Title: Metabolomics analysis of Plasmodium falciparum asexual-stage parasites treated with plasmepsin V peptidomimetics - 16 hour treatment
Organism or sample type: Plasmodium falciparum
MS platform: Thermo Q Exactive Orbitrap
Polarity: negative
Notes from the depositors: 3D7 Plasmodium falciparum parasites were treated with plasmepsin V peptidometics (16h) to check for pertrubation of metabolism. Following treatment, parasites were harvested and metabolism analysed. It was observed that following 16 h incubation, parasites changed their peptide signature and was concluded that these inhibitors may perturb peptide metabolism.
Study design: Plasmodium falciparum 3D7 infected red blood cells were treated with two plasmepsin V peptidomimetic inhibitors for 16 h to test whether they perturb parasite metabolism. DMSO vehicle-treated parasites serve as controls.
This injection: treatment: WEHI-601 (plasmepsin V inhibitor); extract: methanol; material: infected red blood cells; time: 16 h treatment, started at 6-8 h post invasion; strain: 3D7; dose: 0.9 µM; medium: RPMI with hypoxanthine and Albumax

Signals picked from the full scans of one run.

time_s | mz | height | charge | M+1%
587 | 437.165 | 5.7e4 | - | -
588 | 437.887 | 3.6e5 | - | -
588 | 404.901 | 3.0e5 | - | -
588 | 490.870 | 1.7e5 | - | -
588 | 373.914 | 8.6e4 | - | -
588 | 385.407 | 7.6e4 | - | -
588 | 458.943 | 6.6e4 | - | -
589 | 569.166 | 6.9e4 | - | -
589 | 320.932 | 5.9e4 | - | -
589 | 119.050 | 5.9e4 | - | -
589 | 185.112 | 5.8e4 | - | -
589 | 220.018 | 5.8e4 | - | -
590 | 332.425 | 1.1e5 | - | -
590 | 369.945 | 8.8e4 | - | -
590 | 702.800 | 5.5e4 | - | -
591 | 587.368 | 1.7e5 | - | -
591 | 441.920 | 1.6e5 | - | -
591 | 492.950 | 1.3e5 | - | -
591 | 457.884 | 7.9e4 | - | -
591 | 527.889 | 7.7e4 | - | -
591 | 223.964 | 7.0e4 | - | -
592 | 240.996 | 2.9e5 | - | -
592 | 346.960 | 2.0e5 | - | -
592 | 442.980 | 1.9e5 | - | -
592 | 377.008 | 1.9e5 | - | -
592 | 135.049 | 1.3e5 | - | -
592 | 135.012 | 1.3e5 | - | -
592 | 135.023 | 1.2e5 | - | -
592 | 237.044 | 1.1e5 | - | -
592 | 175.024 | 1.0e5 | - | -
592 | 514.897 | 9.0e4 | - | -
592 | 386.953 | 8.6e4 | - | -
592 | 92.025 | 6.2e4 | - | -
593 | 388.938 | 2.6e5 | - | -
593 | 315.960 | 2.3e5 | - | -
593 | 580.871 | 2.3e5 | - | -
593 | 545.040 | 1.6e5 | - | -
593 | 404.009 | 1.2e5 | - | -
593 | 158.010 | 1.1e5 | - | -
593 | 405.961 | 9.6e4 | - | -
593 | 282.974 | 9.4e4 | - | -
593 | 452.924 | 9.1e4 | - | -
593 | 562.957 | 8.6e4 | - | -
593 | 372.975 | 7.5e4 | - | -
593 | 558.889 | 7.2e4 | - | -
593 | 352.979 | 7.1e4 | - | -
593 | 115.076 | 6.8e4 | - | -
593 | 327.168 | 6.8e4 | - | -
593 | 299.439 | 5.8e4 | - | -
594 | 335.956 | 3.6e5 | - | -
594 | 342.963 | 2.7e5 | - | -
594 | 280.988 | 2.5e5 | - | -
594 | 421.925 | 2.3e5 | - | -
594 | 472.955 | 2.0e5 | - | -
594 | 494.903 | 1.3e5 | - | -
594 | 629.024 | 1.2e5 | - | -
594 | 482.972 | 9.0e4 | - | -
594 | 651.006 | 7.4e4 | - | -
594 | 545.935 | 7.2e4 | - | -
594 | 405.403 | 6.8e4 | - | -
594 | 475.407 | 6.1e4 | 2 | 50
595 | 136.028 | 2.7e5 | - | -
595 | 134.023 | 2.0e5 | - | -
595 | 479.069 | 1.9e5 | - | -
595 | 523.058 | 1.3e5 | - | -
595 | 456.991 | 1.2e5 | - | -
595 | 430.942 | 1.1e5 | - | -
595 | 535.312 | 6.6e4 | - | -
596 | 633.177 | 1.7e5 | - | -
596 | 525.936 | 1.1e5 | - | -
596 | 686.837 | 1.1e5 | - | -
596 | 509.973 | 1.0e5 | - | -
596 | 352.421 | 8.6e4 | - | -
596 | 420.474 | 8.0e4 | - | -
596 | 476.988 | 6.4e4 | - | -
596 | 604.946 | 5.8e4 | - | -
597 | 373.130 | 1.5e5 | - | -
597 | 135.042 | 1.5e5 | - | -
597 | 237.052 | 1.2e5 | - | -
598 | 588.373 | 6.9e4 | - | -
599 | 439.968 | 1.2e5 | - | -
599 | 461.964 | 1.1e5 | - | -
599 | 366.990 | 1.0e5 | - | -
599 | 272.019 | 7.7e4 | - | -
599 | 171.066 | 6.8e4 | - | -
599 | 704.879 | 6.5e4 | - | -
599 | 239.140 | 5.9e4 | - | -
600 | 419.972 | 2.5e5 | - | -
600 | 607.042 | 6.5e4 | - | -
600 | 254.067 | 1.1e5 | - | -
601 | 306.077 | 7.2e4 | - | -
601 | 93.973 | 7.0e4 | - | -
602 | 96.988 | 2.1e5 | - | -
602 | 555.988 | 7.8e4 | - | -
603 | 908.709 | 9.1e4 | - | -
604 | 455.931 | 2.7e5 | - | -
604 | 638.968 | 1.9e5 | - | -
604 | 247.093 | 1.7e5 | - | -
605 | 435.935 | 1.7e5 | - | -
606 | 488.917 | 2.8e5 | - | -
606 | 652.790 | 1.1e5 | - | -
606 | 661.952 | 7.5e4 | - | -
606 | 616.987 | 7.3e4 | - | -
606 | 237.038 | 6.6e4 | - | -
607 | 204.088 | 3.0e5 | - | -
607 | 894.861 | 1.1e5 | - | -
607 | 407.028 | 8.8e4 | - | -
607 | 130.092 | 6.2e4 | - | -
608 | 125.900 | 1.3e5 | - | -
609 | 682.933 | 2.0e5 | - | -
609 | 766.916 | 1.3e5 | - | -
609 | 311.169 | 1.1e5 | - | -
609 | 101.989 | 1.0e5 | - | -
609 | 105.936 | 7.1e4 | - | -
610 | 660.950 | 3.3e5 | - | -
610 | 516.062 | 9.9e4 | - | -
610 | 128.044 | 7.5e4 | - | -
611 | 432.081 | 9.0e4 | - | -
611 | 401.939 | 8.7e4 | - | -
611 | 142.087 | 8.2e4 | - | -
611 | 713.475 | 7.9e4 | - | -
612 | 510.993 | 2.7e5 | - | -
612 | 361.946 | 1.6e5 | - | -
612 | 128.051 | 1.6e5 | - | -
612 | 489.303 | 1.4e5 | - | -
612 | 788.898 | 1.1e5 | - | -
612 | 101.061 | 7.9e4 | - | -
613 | 237.139 | 3.0e5 | - | -
613 | 488.309 | 1.1e5 | - | -
613 | 618.959 | 9.2e4 | - | -
613 | 96.988 | 2.2e5 | - | -
613 | 295.974 | 1.9e5 | - | -
613 | 410.098 | 1.6e5 | - | -
613 | 93.972 | 1.1e5 | - | -
613 | 580.373 | 1.0e5 | - | -
613 | 219.079 | 7.5e4 | - | -
614 | 168.028 | 9.2e4 | - | -
614 | 129.033 | 8.7e4 | - | -
614 | 450.024 | 8.6e4 | - | -
614 | 239.140 | 7.8e4 | - | -
615 | 438.237 | 1.5e5 | - | -
615 | 565.976 | 1.4e5 | - | -
616 | 212.018 | 2.6e5 | - | -
616 | 731.085 | 2.1e5 | - | -
616 | 741.503 | 1.8e5 | - | -
616 | 569.265 | 7.7e4 | - | -
616 | 294.179 | 7.2e4 | - | -
617 | 388.117 | 2.9e5 | - | -
617 | 643.034 | 9.8e4 | - | -
617 | 225.172 | 6.9e4 | - | -
618 | 170.080 | 2.2e5 | - | -
618 | 290.029 | 1.1e5 | - | -
618 | 214.070 | 1.1e5 | - | -
618 | 921.033 | 1.0e5 | - | -
618 | 168.050 | 8.9e4 | - | -
618 | 409.029 | 6.6e4 | - | -
618 | 390.169 | 6.1e4 | - | -
619 | 221.082 | 1.5e5 | - | -
620 | 815.066 | 2.2e5 | - | -
621 | 235.075 | 2.0e5 | - | -
621 | 472.006 | 1.7e5 | - | -
621 | 753.068 | 8.6e4 | - | -
622 | 687.120 | 1.6e5 | - | -
622 | 918.602 | 1.5e5 | - | -
622 | 101.735 | 1.1e5 | - | -
622 | 793.084 | 1.1e5 | - | -
623 | 647.102 | 2.7e5 | - | -
623 | 122.963 | 1.0e5 | - | -
624 | 541.136 | 2.8e5 | - | -
624 | 130.093 | 1.0e5 | - | -
625 | 969.182 | 2.6e5 | - | -
625 | 93.973 | 3.5e5 | - | -
625 | 626.122 | 2.0e5 | - | -
626 | 237.187 | 2.9e5 | - | -
626 | 841.238 | 2.3e5 | - | -
626 | 236.990 | 1.5e5 | - | -
627 | 759.255 | 3.0e5 | - | -
627 | 259.045 | 2.2e5 | - | -
628 | 885.202 | 3.4e5 | - | -
629 | 321.073 | 3.5e5 | - | -
629 | 184.098 | 1.5e5 | - | -
629 | 239.110 | 1.4e5 | - | -
630 | 973.374 | 3.3e5 | - | -
630 | 249.055 | 1.2e5 | - | -
630 | 92.067 | 8.6e4 | - | -
631 | 345.052 | 1.3e5 | - | -
632 | 236.995 | 3.3e5 | - | -
632 | 780.240 | 1.8e5 | - | -
633 | 687.119 | 1.3e5 | - | -
633 | 106.981 | 1.1e5 | - | -
634 | 996.356 | 2.8e5 | - | -
635 | 367.033 | 2.5e5 | - | -
635 | 304.066 | 2.3e5 | - | -
635 | 267.074 | 2.1e5 | - | -
636 | 299.048 | 1.0e5 | - | -
637 | 164.035 | 3.1e5 | - | -
638 | 709.103 | 3.5e5 | - | -
638 | 969.183 | 2.1e5 | - | -
638 | 122.963 | 6.9e4 | - | -
639 | 731.085 | 2.4e5 | - | -
639 | 793.081 | 1.1e5 | - | -
639 | 171.139 | 6.2e4 | - | -
640 | 322.069 | 1.8e5 | - | -
640 | 354.171 | 1.2e5 | - | -
640 | 837.052 | 1.1e5 | - | -
641 | 510.993 | 2.3e5 | - | -
641 | 237.138 | 2.1e5 | - | -
641 | 145.984 | 1.6e5 | - | -
641 | 815.067 | 1.3e5 | - | -
641 | 632.044 | 1.0e5 | - | -
641 | 325.185 | 9.7e4 | - | -
641 | 753.067 | 9.0e4 | - | -
641 | 643.034 | 8.3e4 | - | -
641 | 921.030 | 8.1e4 | - | -
642 | 533.003 | 2.7e5 | - | -
642 | 682.933 | 1.6e5 | - | -
642 | 406.033 | 1.2e5 | - | -
642 | 221.082 | 1.0e5 | - | -
642 | 512.994 | 9.7e4 | - | -
642 | 788.897 | 9.5e4 | - | -
642 | 114.936 | 8.7e4 | - | -
642 | 713.476 | 8.6e4 | - | -
642 | 101.989 | 8.3e4 | - | -
642 | 472.005 | 6.9e4 | - | -
643 | 660.950 | 2.6e5 | - | -
643 | 435.936 | 1.0e5 | - | -
643 | 203.068 | 7.2e4 | - | -
643 | 144.030 | 6.5e4 | - | -
644 | 487.306 | 3.4e5 | 1 | 33
644 | 488.917 | 2.3e5 | - | -
644 | 455.932 | 2.1e5 | - | -
644 | 237.045 | 1.3e5 | - | -
644 | 638.969 | 1.2e5 | - | -
644 | 473.311 | 1.1e5 | - | -
644 | 565.976 | 9.2e4 | - | -
645 | 633.178 | 1.4e5 | 1 | 19
645 | 189.943 | 1.1e5 | - | -
645 | 489.420 | 6.1e4 | - | -
646 | 512.473 | 7.6e4 | - | -
646 | 390.168 | 6.5e4 | - | -
646 | 284.037 | 6.5e4 | - | -
646 | 101.061 | 6.4e4 | - | -
646 | 700.848 | 5.9e4 | - | -
646 | 346.011 | 5.6e4 | - | -
647 | 136.040 | 1.6e5 | - | -
647 | 487.973 | 1.2e5 | - | -
647 | 240.047 | 6.9e4 | - | -
647 | 532.471 | 6.3e4 | - | -
648 | 411.983 | 7.8e4 | - | -
648 | 116.072 | 1.7e5 | - | -
648 | 119.035 | 1.2e5 | - | -
648 | 247.167 | 7.1e4 | - | -
648 | 761.482 | 5.9e4 | - | -
648 | 765.876 | 5.8e4 | - | -
649 | 593.937 | 1.0e5 | - | -
649 | 444.421 | 8.5e4 | - | -
649 | 709.336 | 5.7e4 | - | -
650 | 283.164 | 2.6e5 | 1 | 18
650 | 553.945 | 1.7e5 | - | -
650 | 96.988 | 9.6e4 | - | -
650 | 447.981 | 9.3e4 | - | -
650 | 424.425 | 7.6e4 | - | -
650 | 145.979 | 6.2e4 | - | -
651 | 215.065 | 2.0e5 | - | -
651 | 659.910 | 1.0e5 | - | -
651 | 391.438 | 8.7e4 | - | -
651 | 185.972 | 5.5e4 | - | -
652 | 228.956 | 8.3e4 | - | -
652 | 130.079 | 6.5e4 | - | -
652 | 246.942 | 6.5e4 | - | -
653 | 382.173 | 2.8e5 | 1 | 24
653 | 305.081 | 9.2e4 | - | -
654 | 652.788 | 1.6e5 | - | -
654 | 96.988 | 8.0e4 | - | -
654 | 689.337 | 7.0e4 | - | -
655 | 272.922 | 2.8e5 | - | -
655 | 404.155 | 6.3e4 | - | -
656 | 268.924 | 2.9e5 | - | -
656 | 288.157 | 2.7e5 | - | -
656 | 1014.675 | 1.4e5 | - | -
657 | 313.909 | 5.9e4 | - | -
657 | 696.779 | 5.8e4 | - | -
658 | 1036.656 | 1.6e5 | 1 | 14
658 | 348.388 | 1.1e5 | - | -
658 | 229.935 | 8.8e4 | - | -
658 | 1098.656 | 7.8e4 | - | -
658 | 526.830 | 7.4e4 | - | -
658 | 207.945 | 6.0e4 | - | -
659 | 378.886 | 2.5e5 | - | -
659 | 101.981 | 1.8e5 | - | -
659 | 908.711 | 1.5e5 | - | -
659 | 453.851 | 9.5e4 | - | -
659 | 791.743 | 7.7e4 | - | -
659 | 568.834 | 7.6e4 | - | -
659 | 402.872 | 7.4e4 | - | -
659 | 844.728 | 6.0e4 | - | -
660 | 665.780 | 1.8e5 | - | -
660 | 685.778 | 1.3e5 | - | -
660 | 802.746 | 1.3e5 | 1 | 18
660 | 314.900 | 1.2e5 | - | -
660 | 738.760 | 1.0e5 | - | -
660 | 462.869 | 9.9e4 | - | -
660 | 654.790 | 8.0e4 | - | -
660 | 877.709 | 6.4e4 | - | -
660 | 379.882 | 6.0e4 | - | -
661 | 559.815 | 1.8e5 | - | -
661 | 579.812 | 1.7e5 | - | -
661 | 145.971 | 1.4e5 | - | -
661 | 632.795 | 1.2e5 | - | -
661 | 590.815 | 1.1e5 | - | -
661 | 771.745 | 8.4e4 | - | -
662 | 970.687 | 6.6e4 | - | -
662 | 348.889 | 6.5e4 | - | -
663 | 356.904 | 1.3e5 | - | -
663 | 507.835 | 5.8e4 | - | -
664 | 233.021 | 1.5e5 | - | -
664 | 295.907 | 9.0e4 | - | -
664 | 105.936 | 6.3e4 | - | -
665 | 233.078 | 9.9e4 | - | -
665 | 368.885 | 6.1e4 | - | -
665 | 784.152 | 5.9e4 | 1 | 23
669 | 758.755 | 1.1e5 | - | -
669 | 400.417 | 5.9e4 | - | -
670 | 571.901 | 1.5e5 | 1 | 18
671 | 465.937 | 1.5e5 | - | -
671 | 437.168 | 9.0e4 | - | -
671 | 698.315 | 5.7e4 | - | -
672 | 319.077 | 2.4e5 | 1 | 13
672 | 505.929 | 1.3e5 | 1 | 17
672 | 399.965 | 7.6e4 | - | -
672 | 677.868 | 8.4e4 | - | -
673 | 611.895 | 7.6e4 | - | -
673 | 359.973 | 6.1e4 | - | -
674 | 124.992 | 2.2e5 | - | -
674 | 226.068 | 5.8e4 | - | -
675 | 436.993 | 1.6e5 | 1 | 20
675 | 542.957 | 1.5e5 | - | -
675 | 648.923 | 9.3e4 | 1 | 27
675 | 683.844 | 5.7e4 | - | -
676 | 331.029 | 1.5e5 | 1 | 19
676 | 371.022 | 1.1e5 | 1 | 22
676 | 363.120 | 8.1e4 | 1 | 14
676 | 582.949 | 6.3e4 | - | -
677 | 265.057 | 1.7e5 | - | -
677 | 232.083 | 1.6e5 | - | -
677 | 966.817 | 5.6e4 | - | -
678 | 471.913 | 1.3e5 | 2 | 29
678 | 476.986 | 1.1e5 | 1 | 20
679 | 365.949 | 1.4e5 | - | -
679 | 157.026 | 8.2e4 | - | -
680 | 438.927 | 1.4e5 | 2 | 30
680 | 524.898 | 8.2e4 | - | -
681 | 418.931 | 1.8e5 | - | -
681 | 249.055 | 9.8e4 | - | -
682 | 385.945 | 1.6e5 | 2 | 25
682 | 423.152 | 7.1e4 | - | -
682 | 491.910 | 5.8e4 | - | -
684 | 185.093 | 3.3e5 | 1 | 10
685 | 116.929 | 1.6e5 | - | -
685 | 431.868 | 9.2e4 | - | -
686 | 389.877 | 1.4e5 | - | -
687 | 332.147 | 1.1e5 | 1 | 18
687 | 401.370 | 1.1e5 | - | -
687 | 336.898 | 8.6e4 | - | -
687 | 526.834 | 7.1e4 | - | -
690 | 215.104 | 3.2e5 | 1 | 14
691 | 401.871 | 1.5e5 | - | -
693 | 94.981 | 2.2e5 | - | -
693 | 368.384 | 1.0e5 | - | -
694 | 440.887 | 1.1e5 | - | -
694 | 168.050 | 9.6e4 | - | -
695 | 163.061 | 1.5e5 | - | -
695 | 196.109 | 1.3e5 | - | -
696 | 137.036 | 7.8e4 | - | -
699 | 169.098 | 8.9e4 | - | -
700 | 224.166 | 8.3e4 | - | -
701 | 350.103 | 7.9e4 | - | -
702 | 589.912 | 6.4e4 | - | -
703 | 170.997 | 8.3e4 | - | -
704 | 311.169 | 9.1e4 | - | -
704 | 483.947 | 7.3e4 | - | -
704 | 101.024 | 8.4e4 | - | -
705 | 220.083 | 2.6e5 | - | -
707 | 291.896 | 5.5e4 | - | -
708 | 119.035 | 2.3e5 | 1 | 4
709 | 100.040 | 8.0e4 | - | -
710 | 445.965 | 6.8e4 | - | -
711 | 175.073 | 9.9e4 | - | -
711 | 551.929 | 6.8e4 | - | -
711 | 485.957 | 5.8e4 | - | -
712 | 128.072 | 2.7e5 | 1 | 7
712 | 340.001 | 8.0e4 | - | -
712 | 225.100 | 7.7e4 | - | -
712 | 611.957 | 6.8e4 | - | -
714 | 379.993 | 6.4e4 | - | -
715 | 417.976 | 9.0e4 | - | -
715 | 211.084 | 8.4e4 | - | -
716 | 87.009 | 2.1e5 | - | -
716 | 283.079 | 5.5e4 | - | -
717 | 254.067 | 1.2e5 | 1 | 9
